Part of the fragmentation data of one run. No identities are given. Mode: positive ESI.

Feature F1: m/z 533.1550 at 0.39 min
Very strong (above 60% of base peak): 362.0953
Strong (25-60%): 191.0389, 200.0453, 272.0648, 281.0698, 353.0907
Medium (5-25%): 182.0342, 263.0597, 321.0504, 344.0851

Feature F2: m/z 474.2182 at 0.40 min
Very strong (above 60% of base peak): 132.1020
Strong (25-60%): 86.0965
Medium (5-25%): 100.0489, 111.0453, 127.0411, 132.0760, 134.0437, 145.0514, 163.0608, 365.1033

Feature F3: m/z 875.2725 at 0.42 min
Very strong (above 60% of base peak): 362.0964
Medium (5-25%): 363.0988, 533.1545
Weak (below 5%): 353.0921, 533.6559

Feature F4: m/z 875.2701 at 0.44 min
Very strong (above 60% of base peak): 362.0969
Medium (5-25%): 363.0999, 533.1537, 533.6562
Weak (below 5%): 353.0929, 364.0891, 534.1603

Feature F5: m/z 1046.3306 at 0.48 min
Very strong (above 60% of base peak): 362.0971
Strong (25-60%): 533.1537
Medium (5-25%): 163.0584, 325.1120, 363.0991, 365.1046, 533.6531
Weak (below 5%): 343.1228, 364.0976, 534.1593

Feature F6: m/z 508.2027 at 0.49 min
Very strong (above 60% of base peak): 120.0817, 166.0865
Medium (5-25%): 103.0562, 121.0859, 145.0525, 149.0604, 167.0852, 279.0388, 365.1042
Weak (below 5%): 204.0880

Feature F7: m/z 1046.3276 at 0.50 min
Very strong (above 60% of base peak): 362.0962
Strong (25-60%): 533.1544
Medium (5-25%): 363.1008, 365.1062, 533.6551, 534.1550
Weak (below 5%): 163.0609, 325.1117, 343.1215, 364.0949

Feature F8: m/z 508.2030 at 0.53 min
Very strong (above 60% of base peak): 120.0807, 166.0858
Strong (25-60%): 365.1057
Medium (5-25%): 163.0583, 167.0861, 337.1019
Weak (below 5%): 119.0763, 121.0806, 150.0778, 213.1284

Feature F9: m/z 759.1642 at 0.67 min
Very strong (above 60% of base peak): 483.1006
Strong (25-60%): 279.0364, 321.0522, 417.0446, 435.0496, 603.1451
Medium (5-25%): 436.0576, 484.0998, 485.1115, 604.1472

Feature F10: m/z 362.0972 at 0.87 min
Very strong (above 60% of base peak): 85.0323, 182.0305, 189.0211, 237.0246, 261.0289, 279.0372, 347.0916
Strong (25-60%): 98.0323, 200.0408, 219.0168

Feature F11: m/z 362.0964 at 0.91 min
Very strong (above 60% of base peak): 163.0687, 201.0039, 305.0785
Strong (25-60%): 91.0487, 105.0390, 170.9931, 171.0347, 189.0397, 196.0261, 271.0363

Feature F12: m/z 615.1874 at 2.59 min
Very strong (above 60% of base peak): 337.1051
Medium (5-25%): 124.0901, 301.0739, 338.1109
Weak (below 5%): 246.0345, 301.1358, 302.0732, 311.9853, 434.0273, 478.9437

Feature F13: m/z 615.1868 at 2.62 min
Very strong (above 60% of base peak): 337.1040
Strong (25-60%): 338.1085
Medium (5-25%): 195.0679, 279.0933, 301.0733, 302.0837, 342.0044, 537.1071, 578.4352
Weak (below 5%): 339.0401

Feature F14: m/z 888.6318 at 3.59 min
Very strong (above 60% of base peak): 286.1768
Strong (25-60%): 183.1492, 211.1458
Medium (5-25%): 120.0814, 189.1250, 191.1186, 219.1127, 287.1746, 288.1835, 348.1674

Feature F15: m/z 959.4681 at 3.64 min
Very strong (above 60% of base peak): 286.1762
Strong (25-60%): 211.1435
Medium (5-25%): 183.1483, 189.1226, 212.1475, 287.1781, 858.4014, 858.8983
Weak (below 5%): 385.2414, 729.3493

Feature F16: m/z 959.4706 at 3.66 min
Very strong (above 60% of base peak): 286.1762
Strong (25-60%): 183.1498
Medium (5-25%): 171.1181, 184.1507, 189.1216, 211.1399, 287.1758, 734.8322, 858.9317
Weak (below 5%): 801.3781

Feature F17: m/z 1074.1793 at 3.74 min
Very strong (above 60% of base peak): 286.1753
Medium (5-25%): 183.1517, 189.1207, 211.1456, 287.1802, 385.2491, 812.7043, 979.1179, 979.4553, 979.8090

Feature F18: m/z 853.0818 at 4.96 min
Very strong (above 60% of base peak): 183.1484, 226.1184
Strong (25-60%): 211.1424
Medium (5-25%): 169.1306, 198.1271, 217.1335, 245.1290, 327.1659, 340.1617, 354.1737

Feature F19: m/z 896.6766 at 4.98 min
Very strong (above 60% of base peak): 226.1185
Strong (25-60%): 183.1487, 211.1428, 217.1339
Medium (5-25%): 136.0780, 323.1715, 436.2483, 453.2469, 507.2237, 624.3699

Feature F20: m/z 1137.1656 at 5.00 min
Very strong (above 60% of base peak): 226.1184
Strong (25-60%): 183.1496, 198.1246, 211.1451, 226.1581, 227.1218, 436.2573, 473.2413
Medium (5-25%): 340.1617, 677.3918

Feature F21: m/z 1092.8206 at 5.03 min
Very strong (above 60% of base peak): 226.1180
Strong (25-60%): 183.1485, 211.1424, 323.1717
Medium (5-25%): 198.1239, 344.1955, 354.1743, 436.2562, 453.2425, 624.3691

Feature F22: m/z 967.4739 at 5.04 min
Very strong (above 60% of base peak): 226.1175
Strong (25-60%): 183.1476, 198.1229, 211.1422, 323.1731, 436.2596
Medium (5-25%): 169.1334, 217.1312, 354.1781, 624.3743

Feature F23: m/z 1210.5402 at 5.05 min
Very strong (above 60% of base peak): 183.1490, 226.1185
Strong (25-60%): 211.1434, 245.1281, 268.1638, 323.1700, 410.2390, 436.2516, 511.2871
Medium (5-25%): 862.4768

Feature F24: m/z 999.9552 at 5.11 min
Very strong (above 60% of base peak): 183.1495, 226.1181
Strong (25-60%): 198.1223, 211.1426, 227.1240, 323.1670, 339.2014, 436.2555, 453.2441
Medium (5-25%): 354.1741

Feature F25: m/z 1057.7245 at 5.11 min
Very strong (above 60% of base peak): 226.1182
Strong (25-60%): 211.1437, 323.1716
Medium (5-25%): 183.1496, 227.1213, 268.1643, 327.1683, 354.1718, 436.2561, 624.3736

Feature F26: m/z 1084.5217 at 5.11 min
Very strong (above 60% of base peak): 226.1184
Strong (25-60%): 136.0788, 183.1466, 211.1406, 217.1354, 323.1727, 436.2576, 624.3729, 1059.6029
Medium (5-25%): 511.2772

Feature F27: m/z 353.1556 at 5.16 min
Very strong (above 60% of base peak): 353.1554
Medium (5-25%): 110.9780, 168.9820, 201.0838, 210.9618, 221.1231, 228.9861, 229.9900, 240.9067, 297.1153

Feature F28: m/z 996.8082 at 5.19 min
Very strong (above 60% of base peak): 183.1488, 226.1180
Strong (25-60%): 211.1426, 268.1277, 286.1374, 323.1740, 354.1772, 381.2139, 399.2245, 624.3716

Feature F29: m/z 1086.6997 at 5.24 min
Very strong (above 60% of base peak): 226.1182, 286.1389
Strong (25-60%): 183.1495, 211.1436, 268.1292, 323.1703, 381.2140, 399.2218, 436.2549, 511.2889

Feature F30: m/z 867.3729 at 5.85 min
Very strong (above 60% of base peak): 453.1668
Strong (25-60%): 454.1729
Medium (5-25%): 455.1715
Weak (below 5%): 86.0974, 411.4862, 432.4420, 437.1991, 440.2572

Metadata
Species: Homo sapiens
Instrument: maXis
Sample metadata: clinical group: healthy; method: positive ESI, C18 RP-UPLC, maXis Impact, 10 uL injection; extract: methanol-water (4:1); material: breast milk
Accession: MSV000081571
